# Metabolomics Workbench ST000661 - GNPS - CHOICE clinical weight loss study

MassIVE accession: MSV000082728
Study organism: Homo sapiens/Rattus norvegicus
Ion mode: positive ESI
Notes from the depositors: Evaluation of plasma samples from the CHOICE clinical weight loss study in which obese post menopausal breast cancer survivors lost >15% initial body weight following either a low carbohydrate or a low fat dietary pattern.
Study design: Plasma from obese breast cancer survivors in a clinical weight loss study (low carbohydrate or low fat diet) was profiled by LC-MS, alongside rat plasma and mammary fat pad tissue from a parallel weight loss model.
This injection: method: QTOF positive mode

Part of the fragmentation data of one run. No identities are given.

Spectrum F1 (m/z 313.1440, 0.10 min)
No.	Mass	height
1	149.0237	100
2	91.0559	87
3	313.1430	29
4	205.0858	27
5	119.0903	17
6	118.0884	17
7	253.2152	5
8	271.9403	5
9	295.1949	5
10	65.0435	4
11	212.0615	3
12	170.0802	3

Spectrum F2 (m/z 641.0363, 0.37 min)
No.	Mass	height
1	605.0595	100
2	587.0502	72
3	411.0328	50
4	580.8198	14

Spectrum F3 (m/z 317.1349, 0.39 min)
No.	Mass	height
1	317.1331	100
2	136.9400	89
3	218.9433	38
4	234.9174	19
5	299.1264	16
6	300.1328	4
7	255.1163	4
8	257.1378	4
9	257.1314	3

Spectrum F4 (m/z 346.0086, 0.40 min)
No.	Mass	height
1	346.0076	100
2	302.0187	96
3	258.0297	40
4	112.0998	21
5	171.0203	15
6	214.0393	13
7	199.0190	12
8	243.0068	12
9	229.9968	10
10	212.0224	8
11	263.9267	8
12	183.9937	6
13	155.9968	6
14	143.9746	6
15	130.9680	5
16	186.0083	5
17	263.0014	5
18	154.0193	5
19	198.0074	5
20	165.9664	4
21	186.0440	4
22	97.0763	4

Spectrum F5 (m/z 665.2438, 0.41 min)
No.	Mass	height
1	387.0518	100
2	500.9020	98
3	371.0674	90
4	469.0480	79
5	665.2390	74
6	484.9382	73
7	567.1151	72
8	315.1293	67
9	567.0165	59
10	582.8898	53
11	566.9155	52
12	566.9910	46
13	136.9396	45
14	294.8753	45
15	387.0005	43
16	647.2113	42
17	469.1497	42
18	222.9467	37
19	316.9180	36
20	140.9426	36
21	469.1773	36
22	469.0919	36

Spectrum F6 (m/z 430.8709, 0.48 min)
No.	Mass	height
1	136.9398	100
2	234.9171	88
3	332.8927	62
4	332.9161	14
5	234.9420	4
6	176.8708	4
7	272.8719	3

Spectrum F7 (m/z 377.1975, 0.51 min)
No.	Mass	height
1	377.1962	100
2	256.9626	37
3	359.1891	17
4	197.0886	17
5	136.9433	14
6	316.9041	11
7	317.0473	11
8	287.0013	10
9	359.1736	6
10	109.0642	6
11	207.0969	4
12	187.1110	4
13	59.0674	4
14	98.9750	3
15	360.1969	3
16	360.2344	3
17	279.0810	3
18	263.1286	2
19	231.1351	2
20	197.1316	2
21	183.1467	2
22	154.0598	2

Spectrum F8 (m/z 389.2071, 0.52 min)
No.	Mass	height
1	195.0357	100
2	116.9687	33
3	371.0533	20
4	389.2031	9
5	134.9786	3

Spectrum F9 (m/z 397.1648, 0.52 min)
No.	Mass	height
1	203.1364	100
2	195.0338	57
3	116.9684	27
4	201.0396	18
5	337.1174	17
6	317.1741	17
7	142.1194	15
8	361.1895	12
9	160.9898	8
10	150.0237	8
11	149.0215	8
12	131.0801	7
13	93.0869	6
14	361.1694	6
15	311.9627	6
16	125.0961	4

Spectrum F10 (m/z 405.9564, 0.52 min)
No.	Mass	height
1	405.9539	100
2	346.0187	92
3	361.9569	14
4	302.0173	13
5	258.0280	11
6	289.9338	8
7	328.0163	5
8	389.1897	4
9	302.0370	3
10	302.0494	3
11	154.0252	3
12	214.0553	3

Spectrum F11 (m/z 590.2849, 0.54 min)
No.	Mass	height
1	590.2841	100
2	531.2087	23
3	489.1141	6
4	530.1195	5
5	346.0248	5
6	203.1354	5
7	530.0611	4
8	184.0699	4
9	396.0837	4
10	104.1110	3
11	412.1281	3
12	407.2393	3
13	531.1642	2
14	530.2023	2
15	411.1642	2
16	572.1965	2
17	204.1286	2
18	531.2494	2
19	530.1578	2
20	443.9235	1
21	429.1494	1
22	396.2158	1

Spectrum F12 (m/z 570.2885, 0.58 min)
No.	Mass	height
1	195.0362	100
2	570.2861	63
3	116.9684	12

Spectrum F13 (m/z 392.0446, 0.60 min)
No.	Mass	height
1	376.2615	100
2	332.0432	15
3	293.1894	10
4	333.1739	9
5	198.0418	5
6	347.0100	5
7	292.2007	4

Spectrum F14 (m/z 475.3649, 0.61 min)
No.	Mass	height
1	475.3613	100
2	376.2585	88
3	415.2108	25
4	415.1885	11
5	397.1665	8
6	416.2146	6
7	100.1131	5
8	59.0634	5
9	414.2066	4
10	195.0332	3
11	60.0832	3

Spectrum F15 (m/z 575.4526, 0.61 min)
No.	Mass	height
1	575.4507	100
2	200.2012	32
3	142.1596	27
4	376.2566	18
5	516.2192	3
6	200.1386	2
7	195.0329	1
8	474.1182	1
9	515.1417	1

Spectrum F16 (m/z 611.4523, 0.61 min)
No.	Mass	height
1	611.4515	100
2	376.2593	49
3	219.1744	29

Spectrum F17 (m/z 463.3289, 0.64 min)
No.	Mass	height
1	376.2603	100
2	463.3291	100
3	377.2623	73
4	303.1892	44
5	293.2056	39
6	219.1294	28
7	276.1755	18
8	302.1884	13
9	294.1843	13
10	195.0327	12
11	292.2086	11
12	210.1315	11
13	208.1422	10
14	303.2062	9
15	209.1289	8
16	292.1936	6
17	88.0756	6
18	275.1770	6
19	344.2278	5
20	218.1286	5
21	125.0717	4
22	126.0548	3

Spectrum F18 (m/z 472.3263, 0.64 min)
No.	Mass	height
1	472.3313	100
2	97.0783	37
3	431.2501	20
4	377.2647	19
5	431.1746	15
6	419.3190	15
7	195.0389	13

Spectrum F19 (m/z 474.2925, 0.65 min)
No.	Mass	height
1	414.2054	100
2	59.0635	31
3	119.0880	15
4	415.2031	11
5	135.0801	8
6	60.0847	6
7	60.0675	4
8	376.2558	4
9	415.2259	4
10	412.9123	4
11	354.1626	3

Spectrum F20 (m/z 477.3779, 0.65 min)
No.	Mass	height
1	477.3806	100
2	376.2589	48
3	102.1295	42
4	300.2012	10
5	102.0945	8
6	414.2219	6
7	417.2173	5
8	377.2867	5
9	253.1932	5
10	302.1830	5
11	459.3527	4
12	441.3356	4
13	378.2679	4
14	195.0406	4
15	101.0743	3
16	133.0855	2
17	432.1939	2
18	101.1073	2
19	378.2517	2
20	357.1794	2
21	376.2801	2

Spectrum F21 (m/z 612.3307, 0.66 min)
No.	Mass	height
1	237.0825	100
2	195.0363	32
3	612.3284	20
4	116.9685	6
5	376.2644	5
6	487.1631	5
7	398.2419	4

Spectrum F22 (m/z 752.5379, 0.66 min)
No.	Mass	height
1	376.2604	100
2	377.2632	96

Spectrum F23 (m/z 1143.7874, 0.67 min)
No.	Mass	height
1	768.5380	100
2	393.2867	96
3	376.2599	39
4	751.5101	26
5	1143.7954	24

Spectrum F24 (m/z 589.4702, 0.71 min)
No.	Mass	height
1	589.4673	100
2	156.1751	33
3	214.2171	31
4	376.2569	20
5	214.1555	10
6	195.0360	3
7	547.2492	3
8	529.2933	3
9	201.0429	3
10	571.3253	2
11	571.4213	2
12	529.1161	2
13	395.0690	2
14	571.2105	1
15	571.3724	1
16	214.1222	1
17	529.2368	1
18	142.1607	1
19	395.0897	1
20	196.0423	1

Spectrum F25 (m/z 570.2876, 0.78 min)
No.	Mass	height
1	195.0364	100
2	570.2864	82
3	116.9688	12
4	134.9783	3

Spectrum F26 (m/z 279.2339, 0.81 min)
No.	Mass	height
1	149.0234	100
2	201.0457	40
3	98.9765	13
4	279.2321	13
5	158.9964	11
6	205.0844	8
7	121.0293	5
8	159.0326	4
9	173.0503	3

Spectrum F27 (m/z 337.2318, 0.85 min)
No.	Mass	height
1	337.2340	100
2	216.9457	12
3	277.0223	10
4	236.1307	7
5	127.0363	6
6	119.0947	3
7	319.2021	3
8	195.0407	2
9	194.0923	2
10	127.0862	1
11	85.0675	1
12	84.0816	1
13	279.0903	1
14	214.9539	1
15	131.0872	1

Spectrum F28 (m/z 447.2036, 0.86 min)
No.	Mass	height
1	447.2067	100
2	353.1879	17
3	165.0301	11
4	391.1409	8
5	253.0861	5
6	387.2236	5
7	429.0078	5
8	387.1907	4
9	195.0378	4
10	297.1256	3
11	241.0648	3
12	405.9528	3
13	368.9930	3
14	365.1626	3
15	233.1456	2
16	331.1237	2
17	389.0617	1

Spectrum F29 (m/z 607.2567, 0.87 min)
No.	Mass	height
1	590.2240	100
2	534.1608	16
3	590.2722	7
4	544.1766	6
5	369.1787	6
6	488.1132	4
7	547.2353	3

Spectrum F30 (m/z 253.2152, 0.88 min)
No.	Mass	height
1	195.0363	100
2	116.9683	87
3	59.0634	35
4	253.2166	12
5	134.9783	6
6	88.9367	5
7	114.9548	4
8	141.0933	4
9	209.1862	4
